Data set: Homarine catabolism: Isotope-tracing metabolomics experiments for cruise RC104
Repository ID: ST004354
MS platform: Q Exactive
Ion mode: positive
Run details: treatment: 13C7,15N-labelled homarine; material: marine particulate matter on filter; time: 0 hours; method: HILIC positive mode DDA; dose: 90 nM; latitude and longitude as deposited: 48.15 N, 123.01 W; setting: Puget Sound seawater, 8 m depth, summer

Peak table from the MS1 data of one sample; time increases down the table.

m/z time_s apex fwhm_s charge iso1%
568.2963 78 2.3e5 21 1 28
450.2331 84 9.0e4 30 1 24
392.1911 85 1.8e5 28 1 21
408.2225 85 6.9e4 33 - -
514.2857 85 5.5e4 30 1 25
432.2379 85 5.1e4 28 1 25
320.1701 90 6.9e5 28 - -
364.1962 90 8.6e4 27 - -
324.2377 90 5.3e4 27 - -
468.2437 96 1.4e5 19 1 19
350.2169 96 1.2e5 22 1 17
321.1734 96 9.8e4 28 - -
309.2268 96 7.0e4 28 - -
276.1439 96 6.5e4 25 1 14
304.1751 96 6.1e4 25 - -
326.2533 96 5.4e4 27 1 18
266.1596 97 4.3e5 21 1 10
234.1334 97 3.3e5 22 1 11
249.1331 97 2.3e5 18 1 13
99.0444 97 2.3e5 27 1 5
173.0808 97 1.9e5 22 1 8
322.1857 97 1.1e5 25 - -
217.1069 99 7.9e5 22 1 11
262.1646 99 8.2e4 25 1 14
287.1486 100 1.3e5 21 1 16
323.1697 100 1.2e5 18 1 16
322.1493 100 9.1e4 22 1 14
340.1962 100 5.8e4 22 1 18
290.1595 100 5.2e4 27 - -
350.1806 102 9.2e4 24 1 17
251.1851 102 6.3e4 22 - -
370.2068 102 5.6e4 24 1 19
380.2275 102 5.5e4 25 - -
338.1805 103 8.0e5 15 1 14
240.1440 103 2.0e5 18 1 9
223.1174 103 1.0e5 22 - -
229.1069 103 7.4e4 24 - -
99.0920 106 2.0e5 22 1 6
228.1956 108 1.4e5 35 - -
135.1015 109 1.1e5 16 - -
156.1382 110 1.3e5 26 1 11
441.3432 110 1.1e5 26 1 24
328.2591 112 4.3e5 22 1 20
284.1701 112 2.5e5 18 1 11
267.1435 112 1.5e5 16 1 11
215.1752 113 9.2e5 20 1 11
344.2275 113 2.0e5 19 1 15
244.1905 116 3.2e5 15 1 16
300.2013 116 3.0e5 19 1 15
226.1799 116 2.9e5 15 1 15
289.2482 116 1.1e5 16 1 15
283.1748 116 1.0e5 18 1 11
215.9782 116 9.4e4 29 - -
172.1331 116 8.3e4 35 - -
442.3273 116 8.1e4 19 1 26
233.1018 118 7.9e4 16 - -
296.1701 118 6.8e4 20 - -
329.2431 119 3.6e5 16 1 19
239.1486 122 5.2e5 16 1 11
256.1752 122 3.6e5 16 1 10
117.1024 126 3.5e5 21 - -
152.1280 126 7.0e4 19 - -
114.0915 128 3.6e6 21 1 6
453.3431 128 5.7e5 24 1 23
566.4272 128 4.6e5 27 1 30
243.1701 128 2.1e5 31 - -
469.3382 128 1.2e5 35 1 30
302.1958 128 9.2e4 16 1 19
173.1284 128 8.8e4 16 - -
315.2275 128 5.8e4 13 - -
219.0567 128 5.6e4 16 - -
300.2278 128 5.4e4 17 - -
261.2170 128 5.1e4 13 - -
195.1226 129 8.9e6 16 1 9
212.1491 129 2.0e6 16 1 9
216.1592 129 7.9e5 13 1 11
133.0859 129 2.7e5 16 1 7
356.2540 129 2.0e5 35 - -
240.1803 129 2.0e5 14 - -
177.1120 129 1.8e5 16 1 8
470.3697 129 1.0e5 21 1 25
583.4537 129 9.1e4 23 1 31
230.1749 129 7.2e4 13 - -
157.1335 131 5.3e4 16 - -
340.2591 132 3.7e5 21 - -
283.7171 132 8.3e4 31 2 32
187.1440 132 6.4e4 18 - -
300.1650 134 7.4e4 14 1 13
362.2532 134 5.2e4 17 - -
352.1962 135 5.9e4 11 - -
307.1173 136 1.9e5 11 1 15
356.1911 136 1.1e5 10 1 14
437.3119 136 9.7e4 17 1 27
341.2624 136 6.8e4 21 - -
414.2959 136 5.1e4 11 - -
470.3221 138 8.4e4 23 1 28
202.1436 139 1.4e5 10 - -
324.2278 141 2.8e5 12 1 17
400.2438 141 2.2e5 8 1 19
100.1124 141 1.6e5 12 - -
198.1487 141 1.3e5 6 - -
457.3381 141 1.3e5 12 1 27
129.1023 141 6.9e4 20 - -
292.1751 141 5.8e4 9 - -
445.3017 141 5.3e4 9 - -
151.0865 141 5.2e4 24 - -
227.1751 142 5.2e6 12 1 13
202.1800 142 9.4e5 13 1 11
357.2380 142 2.0e5 16 1 18
285.2282 142 1.4e5 12 1 14
272.1965 142 9.8e4 7 - -
301.2119 142 9.3e4 7 - -
209.1647 142 7.2e4 12 - -
402.2330 142 6.1e4 7 - -
151.0964 143 1.7e6 6 1 6
168.1229 143 1.4e6 6 1 6
370.1704 143 5.5e5 4 1 13
188.1280 143 4.8e5 4 1 8
244.1541 143 3.9e5 6 1 12
344.2540 143 2.7e5 9 1 17
287.2326 143 2.1e5 7 1 15
312.1649 143 2.0e5 6 - -
130.0863 143 1.8e5 23 1 8
86.0606 143 1.7e5 7 - -
89.0602 143 1.4e5 21 - -
438.2959 143 1.2e5 4 1 25
272.2329 143 1.1e5 12 1 17
196.1542 143 8.0e4 6 - -
335.1332 143 6.9e4 4 - -
332.2176 143 6.8e4 9 - -
398.2018 143 6.7e4 6 - -
98.0968 143 6.6e4 41 - -
382.1704 143 6.1e4 6 - -
95.0859 143 5.6e4 51 - -
410.2016 143 5.2e4 7 - -
217.1069 144 5.7e6 5 1 11
252.1439 144 3.5e6 5 1 10
280.1751 144 3.4e6 5 1 12
173.0807 144 2.2e6 5 1 8
235.1174 144 2.1e6 5 1 10
485.3330 144 1.5e6 5 1 24
284.1701 144 1.4e6 6 1 13
257.0992 144 6.6e5 5 1 12
211.1440 144 5.9e5 6 - -
231.1701 144 5.4e5 5 1 12
267.1436 144 5.3e5 6 1 10
239.1388 144 5.0e5 7 1 11
155.0701 144 4.3e5 5 - -
100.0761 144 3.3e5 39 1 6
111.0443 144 3.1e5 5 - -
325.2118 144 2.9e5 5 - -
287.1598 144 2.4e5 5 - -
371.2649 144 2.3e5 5 1 23
598.4170 144 2.2e5 6 1 34
345.2380 144 1.9e5 5 - -
249.1330 144 1.9e5 5 - -
284.1337 144 1.7e5 5 - -
358.2067 144 1.6e5 6 - -
194.1175 144 1.6e5 7 - -
458.3220 144 1.5e5 6 - -
484.3490 144 1.4e5 6 1 22
99.0444 144 1.4e5 6 - -
314.1805 144 1.2e5 5 - -
174.1124 144 1.2e5 7 - -
298.1494 144 1.2e5 5 - -
203.1389 144 1.1e5 5 - -
530.3909 144 1.1e5 5 - -
245.1381 144 1.0e5 5 - -
152.1069 144 9.7e4 6 - -
308.2064 144 9.2e4 5 - -
386.2645 144 8.5e4 5 - -
229.1544 144 8.3e4 6 - -
273.1805 144 8.0e4 3 - -
471.3171 144 8.0e4 5 - -
204.1229 144 7.9e4 6 - -
499.3123 144 7.6e4 5 - -
184.1331 144 7.4e4 6 - -
232.1541 144 7.4e4 6 - -
199.0963 144 7.3e4 5 - -
299.7119 144 6.7e4 5 - -
274.2122 144 6.5e4 6 - -
316.2115 144 6.4e4 6 - -
312.2013 144 5.6e4 3 - -
287.1961 144 5.5e4 5 - -
156.1019 144 5.4e4 7 - -
386.2280 144 5.3e4 5 - -
372.2489 145 1.0e6 6 1 20
206.1386 145 1.4e5 10 1 8
417.3068 145 8.2e4 5 - -
64.0165 145 6.4e4 20 - -
132.1019 145 5.2e4 83 - -
188.1392 145 5.1e4 5 - -
257.1129 151 5.6e4 24 1 15
128.9535 157 1.2e5 163 - -
96.0448 167 3.8e5 28 1 5
123.0554 174 1.8e5 33 - -
97.0400 180 1.2e5 29 1 5
87.0558 201 6.3e4 25 - -
485.3330 208 6.1e4 41 - -
163.1327 217 1.4e5 37 - -
